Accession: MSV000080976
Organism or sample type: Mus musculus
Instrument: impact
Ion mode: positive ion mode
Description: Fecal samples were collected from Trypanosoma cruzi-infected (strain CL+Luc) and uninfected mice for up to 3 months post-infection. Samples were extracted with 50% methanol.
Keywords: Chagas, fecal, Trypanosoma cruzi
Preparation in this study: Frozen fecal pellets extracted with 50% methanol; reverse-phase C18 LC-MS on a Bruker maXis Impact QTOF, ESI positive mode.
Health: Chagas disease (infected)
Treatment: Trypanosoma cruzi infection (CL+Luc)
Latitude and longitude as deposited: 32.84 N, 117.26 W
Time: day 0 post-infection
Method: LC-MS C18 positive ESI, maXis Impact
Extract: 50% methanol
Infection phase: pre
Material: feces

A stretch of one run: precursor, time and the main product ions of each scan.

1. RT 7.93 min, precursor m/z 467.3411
**dominant [above 20% of base peak]** 188.0737 159.0957
**intermediate [5-20%]** 189.0769 146.0637 205.1006 160.0983 176.0709 132.0848 301.0599 465.3408

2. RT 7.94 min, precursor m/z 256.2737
**dominant [above 20% of base peak]** 102.0963 144.1435 74.0633 88.0806 116.1144

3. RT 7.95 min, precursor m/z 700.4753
**dominant [above 20% of base peak]** 175.1369 117.0946 99.0858 671.4478 133.0892 565.3229 157.1243 391.1988 449.2420 158.0788 108.0909 87.0476 233.1787 671.9495 115.0799 681.3947 623.3480 186.1297 103.0420
**intermediate [5-20%]** 333.1592 176.1376

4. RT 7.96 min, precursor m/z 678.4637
**dominant [above 20% of base peak]** 117.0944 157.1276 108.0900 175.1351 87.0497 233.1793 103.0430 649.9281 637.3733 81.0373
**intermediate [5-20%]** 115.0780 137.1145 313.2018 676.4252 579.3466 133.0891 649.4474 642.4222 131.0753 521.2937 255.1628 158.1268

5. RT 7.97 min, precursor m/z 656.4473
**dominant [above 20% of base peak]** 108.0898 117.0947 87.0482 175.1345 627.4227 233.1781 103.0447 157.1242 651.3915 99.0855 303.1403 137.1108 361.1836 596.3912 627.9197 163.0988 131.0776 115.0805 291.2152 628.4291 447.2845
**intermediate [5-20%]** 593.3450

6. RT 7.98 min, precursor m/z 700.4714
**dominant [above 20% of base peak]** 117.0963 175.1357 99.0837 671.4448 87.0483 565.3260 103.0437 157.1257 177.1186 133.0902 331.2094 158.0818 233.1765 108.0900 681.4081
**intermediate [5-20%]** 623.3584 306.2721 363.2054 421.2469 653.4144 671.9525 157.1073

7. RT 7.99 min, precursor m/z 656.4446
**dominant [above 20% of base peak]** 117.0958 175.1371 108.0906 627.4207 87.0483 115.0813 103.0440 651.3958 99.0844 419.2238 535.3098 137.1111 593.3507 627.9310 361.1847 233.1762 157.1078 157.1252 628.4177 477.2679 331.2112
**intermediate [5-20%]** 147.0681

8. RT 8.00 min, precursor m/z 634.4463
**dominant [above 20% of base peak]** 117.0961 87.0490 108.0900 157.1266 175.1364 99.0857 115.0807 605.4056 631.4525 233.1805 79.0698 353.2353 631.4053 605.9105
**intermediate [5-20%]** 375.2063 103.0431 166.1321 632.4574 137.1116 337.2424 335.2237 607.3661

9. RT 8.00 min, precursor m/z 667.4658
**dominant [above 20% of base peak]** 117.0940 664.4123 175.1354 405.2109 103.0426 463.2507 521.2920 131.0750 664.9026 157.1240 87.0495 108.0892 579.3407 347.1682 522.2984 580.3318 637.3864 665.4205 233.1785 163.1012
**intermediate [5-20%]** 99.0849 165.0934

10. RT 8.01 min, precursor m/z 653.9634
**dominant [above 20% of base peak]** 650.4423 117.0967 103.0437 175.1386 108.0910 627.9244 627.4198 535.3168 651.3945 87.0473 233.1786 651.4433 313.1992 593.3529 650.9320 331.2179 447.2907 652.3920 215.1443 389.2579 371.2440 361.1810

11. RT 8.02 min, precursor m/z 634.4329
**dominant [above 20% of base peak]** 117.0945 108.0896 605.4074 87.0496 99.0852 605.9154 175.1355 115.0799 375.2046 157.1254 433.2385 491.2874 631.4528 337.2386 233.1794 606.4133 447.3033 186.1245 255.1568
**intermediate [5-20%]** 598.4052 176.1422 331.2084

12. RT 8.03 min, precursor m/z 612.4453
**dominant [above 20% of base peak]** 157.1269 99.0850 108.0901 87.0492 117.0951 609.3427 610.3488 175.1354 103.0443 233.1741 462.2723 576.8910 115.0808 610.2762 576.3879
**intermediate [5-20%]** 133.0887 137.1119 277.2156 279.2336 230.1307 354.0747

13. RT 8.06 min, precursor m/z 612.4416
**dominant [above 20% of base peak]** 609.3391 610.3489 117.0952 108.0907 175.1375 99.0850 233.1775 583.3943 184.0766 137.1114 115.0787 279.2327 552.0405 583.8870 259.2154 157.1282 176.1437 327.1845 87.0504

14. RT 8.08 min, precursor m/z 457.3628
**dominant [above 20% of base peak]** 165.0951
**intermediate [5-20%]** 205.1257

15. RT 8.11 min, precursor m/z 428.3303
**dominant [above 20% of base peak]** 120.0847 166.0899
**intermediate [5-20%]** 165.0953 121.0883 167.0951 149.0633
**minor [below 5%]** 131.0548 151.0789 135.1203 191.1073 123.1202 147.1205 103.0577 81.0751 189.0950 95.0892 149.0997

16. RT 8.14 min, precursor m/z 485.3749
**dominant [above 20% of base peak]** 321.2790 483.3501 322.2813
**intermediate [5-20%]** 482.3723 483.2638
**minor [below 5%]** 186.0700 470.3592 482.3267

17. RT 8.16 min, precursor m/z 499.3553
**dominant [above 20% of base peak]** 497.2803 497.3584
**intermediate [5-20%]** 441.2192 442.2175 338.2207 496.3070

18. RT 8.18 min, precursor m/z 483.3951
**dominant [above 20% of base peak]** 481.3656 321.2798
**intermediate [5-20%]** 399.3270 480.3257 322.2820

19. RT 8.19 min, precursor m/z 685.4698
**dominant [above 20% of base peak]** 117.0948 108.0904 175.1357 157.1265 87.0492 233.1767 656.4553 99.0837 389.2575 593.3538 419.2279 535.3140 651.3853 313.1985 103.0428 477.2651 115.0792 186.1269 291.2168 137.1100 205.1124 683.4921

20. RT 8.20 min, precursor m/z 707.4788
**dominant [above 20% of base peak]** 117.0947 175.1367 87.0483 233.1775 157.1222 108.0907 463.2547 99.0851 695.4185 133.0885 347.1673 103.0441 678.4554 313.2002 678.9579 371.2461 447.2869 331.2138 521.2900 667.4266 579.3383 377.2139

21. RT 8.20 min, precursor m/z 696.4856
**dominant [above 20% of base peak]** 175.1356 117.0941 637.3795 405.2123 693.4347 521.2913 99.0836 579.3361 103.0439 303.2340 463.2535 693.9373 233.1775 157.1266 115.0793 313.1975 108.0896 694.4366 692.9440 331.2061 147.0701 133.0909

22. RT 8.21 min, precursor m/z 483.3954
**dominant [above 20% of base peak]** 321.2775 481.3670 481.3296 187.0408 453.3714
**intermediate [5-20%]** 322.2800 481.2922 221.0455 274.0934

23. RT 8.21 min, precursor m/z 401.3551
**dominant [above 20% of base peak]** 109.0690 97.0690 383.3318
**intermediate [5-20%]** 123.0835 299.2397 177.1303 149.1359 121.1053 161.1367 365.3228 95.0899 110.0728 109.1052 384.3379 271.2088 175.1510 133.1060 147.1201 107.0902 81.0747 163.1154 173.1372

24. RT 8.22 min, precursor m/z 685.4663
**dominant [above 20% of base peak]** 175.1358 117.0951 419.2250 87.0491 108.0895 233.1787 103.0439 656.4457 389.2589 593.3536 361.1891 157.1257 177.1159 313.2017 157.1066 99.0835 657.4425 186.1278 683.4835 291.2205 507.3212 115.0796

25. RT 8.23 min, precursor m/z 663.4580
**dominant [above 20% of base peak]** 117.0938 175.1363 87.0491 99.0838 108.0891 491.2838 634.4295 433.2417 157.1279 137.1122 103.0441 634.9324 389.2577 313.2035 607.3659 661.4681
**intermediate [5-20%]** 447.2930 233.1788 505.3337 549.3208 542.2565 660.4371

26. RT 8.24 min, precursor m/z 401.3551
**dominant [above 20% of base peak]** 109.0689 97.0690 383.3331
**intermediate [5-20%]** 123.0845 299.2398 135.1210 133.1053 149.1358 147.1204 121.1055 95.0898 109.1052 365.3220 110.0718 161.1364 177.1311 81.0746 271.2084 159.1202 107.0896 384.3377 163.1149

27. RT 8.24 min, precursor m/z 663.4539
**dominant [above 20% of base peak]** 117.0937 103.0440 99.0853 87.0485 233.1788 157.1238 108.0903 175.1375 389.2524 634.4275 661.4540 375.1958 137.1100 607.3649 542.2548 115.0813 433.2405 549.3225 492.2958 97.0713 313.1971 186.1285

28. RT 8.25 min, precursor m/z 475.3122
**dominant [above 20% of base peak]** 363.1737 307.1129 251.0491
**intermediate [5-20%]** 364.1800 308.1150 419.2375 252.0531 473.3293 472.3332
**minor [below 5%]** 325.1281 420.2409 473.1978 133.1079 322.3160

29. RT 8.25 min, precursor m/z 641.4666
**dominant [above 20% of base peak]** 175.1363 117.0968 87.0483 157.1277 115.0809 612.4268 233.1779 389.2170 108.0918 581.3842 103.0445 605.3992 612.9142 99.0843 505.2989 291.2177
**intermediate [5-20%]** 118.0960 542.2487

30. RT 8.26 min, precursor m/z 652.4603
**dominant [above 20% of base peak]** 117.0957 103.0435 549.3277 607.3676 375.2001 175.1360 433.2453 491.2833 161.0855 608.3698 650.4106 157.1262 81.0362 108.0920 99.0869 87.0482 649.4708 131.0752 649.4266 650.0586 649.3650 317.1577

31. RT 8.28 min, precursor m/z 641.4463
**dominant [above 20% of base peak]** 612.4161 175.1366 117.0960 157.1245 117.0597 99.0852 115.0806 313.2000 542.2543 87.0484 389.2527 108.0950 581.3893 613.4227 419.2584 505.3323 166.1304 535.3475 612.9167 131.0752 477.2985

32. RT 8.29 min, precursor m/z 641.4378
**dominant [above 20% of base peak]** 117.0955 612.4195 612.9167 175.1366 389.2189 542.2513 447.2969 447.2610 621.3995 389.2508 563.3366 99.0850 477.3067 89.0642 613.4284 313.2013 115.0777
**intermediate [5-20%]** 593.3766 117.0591 613.9246 255.1590 581.0521

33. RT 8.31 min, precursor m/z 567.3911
**dominant [above 20% of base peak]** 175.1351 117.0943 145.0891 565.3587 447.2921 331.2077 115.0766 565.6987

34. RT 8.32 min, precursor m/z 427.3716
**dominant [above 20% of base peak]** 165.0947
**intermediate [5-20%]** 149.0986 191.1100 205.1263 177.0918 166.0977 203.1081 163.1149 123.1207 83.0914 203.1461 105.0731 137.0628 175.1169 219.1377
**minor [below 5%]** 107.0910

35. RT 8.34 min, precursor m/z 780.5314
**dominant [above 20% of base peak]** 117.0952 175.1355 389.2540 233.1778 215.1684 186.1262 103.0445 89.0643 349.1845 137.1111
**intermediate [5-20%]** 157.1084 87.0482 725.4413 407.2210 639.3873 177.1176 133.0896 693.9911 551.3060 447.2967 755.4784 157.1272

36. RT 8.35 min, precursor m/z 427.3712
**dominant [above 20% of base peak]** 165.0947
**intermediate [5-20%]** 205.1260 177.0956 149.0991 191.1100 163.1154 166.0983 203.1124 219.1408 189.0926
**minor [below 5%]** 109.1052 175.1156 201.1315 137.0999 231.1385 133.1037 189.1317 135.0822 203.1463 119.0921 190.1027 187.1150

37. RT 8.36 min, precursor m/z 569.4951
**dominant [above 20% of base peak]** 253.2184 235.2090 217.1989 263.2391 281.2511 135.1213 245.2274 147.1209 161.1365 111.1210 121.1048 133.1062 97.1050 123.1210 153.1315 179.1481 95.0903 109.1048 567.3688 149.1364
**intermediate [5-20%]** 236.2110 139.1148

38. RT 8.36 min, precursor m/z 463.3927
**dominant [above 20% of base peak]** 165.0940
**intermediate [5-20%]** 427.3562 205.1262 177.0950 191.1115 149.1000 203.1101 428.3625 163.1148 166.0987 231.1398 219.1373 149.1391 275.2052 289.2202 97.1050 206.1274
**minor [below 5%]** 345.2848 187.1146 189.1306 83.0914 189.0931

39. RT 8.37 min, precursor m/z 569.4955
**dominant [above 20% of base peak]** 253.2199 235.2089 263.2395 217.1991 97.1054 281.2492 135.1195 121.1053 95.0904 149.1359 165.1319 161.1367 175.1513 137.1375 151.1153 245.2297
**intermediate [5-20%]** 567.3737 179.1472 109.1055 133.1050 83.0900 147.1212

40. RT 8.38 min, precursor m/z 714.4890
**dominant [above 20% of base peak]** 108.0907 117.0959 175.1357 137.1102 87.0493 709.4265 419.2324 157.1216 157.1118 389.2539 361.1838 115.0782 535.3093 651.4002 233.1773 447.2976 103.0442 99.0863 593.3463 205.1118 186.1252 685.4610

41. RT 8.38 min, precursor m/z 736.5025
**dominant [above 20% of base peak]** 117.0939 108.0895 175.1364 233.1776 467.3098 87.0501 99.0842 389.2541 447.2940 115.0798 505.3303 186.1253 157.1099 563.3757 438.2884 463.2500 313.2016 695.4208 583.3934 103.0434 525.8532
**intermediate [5-20%]** 405.2128

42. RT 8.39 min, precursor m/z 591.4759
**dominant [above 20% of base peak]** 321.2408 293.2107 87.0496 117.0945 175.1360 99.0857 554.3793 115.0793 589.3940 108.0879 166.1303
**intermediate [5-20%]** 294.2147 447.2962 163.1547 177.1176

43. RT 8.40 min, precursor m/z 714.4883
**dominant [above 20% of base peak]** 175.1367 117.0959 157.1244 103.0438 389.2535 108.0906 685.9738 99.0842 233.1783 87.0497 477.2612 593.3506 535.3031 685.4619 186.1272 447.2966 131.0746
**intermediate [5-20%]** 137.1120 361.1848 652.3968 313.1953 419.2247

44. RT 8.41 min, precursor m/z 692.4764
**dominant [above 20% of base peak]** 108.0898 175.1367 117.0953 115.0791 389.2501 375.1961 233.1781 157.1239 99.0847 103.0438 433.2384 137.1109 663.4518 87.0489 491.2870 607.3685 205.1111 447.2924 665.4189
**intermediate [5-20%]** 487.3266 161.0854 118.0992

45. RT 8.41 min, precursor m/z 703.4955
**dominant [above 20% of base peak]** 700.4502 117.0951 103.0439 175.1359 593.3549 477.2692 651.3892 535.3133 87.0486 700.9731 419.2267 99.0848 361.1838 115.0783 108.0903 699.9426 701.4495 205.1099 131.0735 594.3575 652.4030 233.1784

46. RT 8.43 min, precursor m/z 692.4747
**dominant [above 20% of base peak]** 117.0949 175.1374 108.0912 157.1261 87.0478 233.1779 99.0841 137.1119 115.0794 447.2897 663.9511 433.2464 663.4427 375.2008 549.3255 665.4108 177.1167 389.2513 607.3612 491.2900 103.0407 505.3315

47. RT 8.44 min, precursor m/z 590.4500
**dominant [above 20% of base peak]** 587.0486 117.0953 587.7134 587.3812 108.0895 157.1263 233.1783 87.0492 293.2115 99.0850 115.0776 175.1375 321.2387
**intermediate [5-20%]** 132.1064 133.0921 322.2486

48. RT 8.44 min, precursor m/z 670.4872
**dominant [above 20% of base peak]** 117.0945 157.1264 175.1359 108.0897 99.0830 233.1770 115.0788 87.0479 641.4479 615.4016 641.9415 133.0881 157.1079 667.4991
**intermediate [5-20%]** 137.1108

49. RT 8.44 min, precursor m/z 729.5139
**dominant [above 20% of base peak]** 117.0952 175.1371 108.0891 233.1776 157.1273 99.0856 115.0800 505.3386 186.1293 447.2957 389.2509 177.1201 87.0479 291.2198 621.4271 692.9694 131.0743 137.1105 429.2839 157.1079 487.3263 133.0900

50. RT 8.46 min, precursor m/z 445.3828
**dominant [above 20% of base peak]** 165.0942 151.0797 191.1112 177.0958
**intermediate [5-20%]** 205.1260 149.1009 163.1159 166.0965 203.1104 427.3562 219.1398 429.3326 442.3420 201.1312 95.0937 109.1052 443.3422 179.0741
**minor [below 5%]** 245.1550 135.0825 152.0787 189.0963

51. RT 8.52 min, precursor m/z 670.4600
**dominant [above 20% of base peak]** 641.4368 117.0953 641.9433 505.2991 642.4480 389.2458 447.2574 186.1305 175.1376 610.7445 132.1066 610.0704 81.0366 593.3865 621.3857 477.2987 651.4324 563.3419 419.2674 157.1094 233.1812 144.0822

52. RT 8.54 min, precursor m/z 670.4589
**dominant [above 20% of base peak]** 610.4154 175.1366 610.0756 641.4351 610.7405 389.2541 117.0952 389.2116 641.9407 99.0859 651.4484 563.3352 157.1277 563.3724 117.0606 331.2127 650.4243 621.4202 642.9329 132.1035 313.1996 371.2365

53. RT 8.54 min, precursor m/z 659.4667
**dominant [above 20% of base peak]** 117.0957 389.2193 447.2563 505.3078 621.3824 87.0494 175.1371 117.0603 371.2416 157.1242 99.0854 448.2641 186.1233 144.0815 656.4169 389.2577 563.3456 115.0797 177.1203 133.0905 175.1009 657.4254

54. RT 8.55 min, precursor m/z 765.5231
**dominant [above 20% of base peak]** 117.0948 175.1362 233.1789 157.1255 108.0889 99.0843 186.1273 447.2921 763.5414 157.1111 87.0494 313.1979 115.0795 695.4222 405.2139 166.1305 331.2078
**intermediate [5-20%]** 389.2545 637.3752 137.1095 505.3332 463.2531

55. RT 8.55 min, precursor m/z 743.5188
**dominant [above 20% of base peak]** 175.1367 117.0944 233.1784 157.1257 108.0892 87.0485 99.0850 137.1111 186.1280 714.4847 563.3726 157.1074 103.0451 115.0792 166.1317 389.2534 593.3548 477.2706 313.2000 505.3366
**intermediate [5-20%]** 651.3948 535.3071

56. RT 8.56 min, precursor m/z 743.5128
**dominant [above 20% of base peak]** 117.0948 108.0896 175.1359 99.0850 115.0795 157.1268 233.1766 186.1273 313.1980 447.2914 87.0491 103.0429 389.2509 709.4258
**intermediate [5-20%]** 137.1107 419.2258 535.3105 505.3295 81.0362 593.3706 714.4810 97.0688

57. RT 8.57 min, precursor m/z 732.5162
**dominant [above 20% of base peak]** 117.0954 175.1365 593.3505 709.4333 651.3945 108.0899 477.2706 729.4828 361.1854 419.2250 103.0435 535.3062 233.1764 157.1265 115.0792 87.0491 99.0841 447.2893 729.9870 505.3421 137.1130 157.1069

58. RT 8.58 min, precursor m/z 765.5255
**dominant [above 20% of base peak]** 363.2893 117.0946 175.1367 233.1775 389.2523 447.2969 115.0791 505.3377 99.0860 763.5452 108.0907 186.1268 87.0493 157.1235 551.3420 151.0894 725.4646 377.2224 103.0443 493.2969 133.0895 131.0748

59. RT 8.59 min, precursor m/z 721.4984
**dominant [above 20% of base peak]** 117.0943 175.1370 108.0891 87.0487 157.1275 99.0841 233.1771 719.5285 389.2502 115.0782 137.1123
**intermediate [5-20%]** 186.1240 718.4661 447.2933 505.3392 433.2398 665.4177 717.9926 375.2017 103.0426 549.3215 607.3717

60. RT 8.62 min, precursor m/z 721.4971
**dominant [above 20% of base peak]** 117.0954 175.1369 108.0900 115.0785 87.0489 103.0430 719.5279 718.4620 233.1794 719.4866 718.9813 331.2091 433.2432 717.9846 99.0847 375.2015 563.3716 81.0354 157.1253
**intermediate [5-20%]** 607.3730 389.2528 137.1098

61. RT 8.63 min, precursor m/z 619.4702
**dominant [above 20% of base peak]** 540.0054 117.0950 108.0904 87.0486 558.0215 157.1263 175.1364 477.9895 393.9750 233.1758 115.0786 99.0840 133.0924 475.9915
**intermediate [5-20%]** 617.4335 389.2577 505.3346 137.1102 447.2939 415.9690 455.9870 413.9779

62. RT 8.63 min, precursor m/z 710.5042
**dominant [above 20% of base peak]** 117.0958 665.4071 433.2403 707.4668 175.1351 99.0850 549.3299 103.0438 708.4536 607.3703 491.2806 375.2036 133.0886 108.0896 115.0785 707.9794 608.3747 708.7861 233.1794 666.4164 447.2912 654.1038

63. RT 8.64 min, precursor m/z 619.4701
**dominant [above 20% of base peak]** 540.0082 108.0908 117.0953 477.9905 157.1259 558.0172 393.9770 175.1382 87.0479 115.0785 413.9763 99.0846 475.9947
**intermediate [5-20%]** 233.1755 137.1112 617.4299 353.9550 505.3360 447.2931 415.9744 455.9889 563.3806
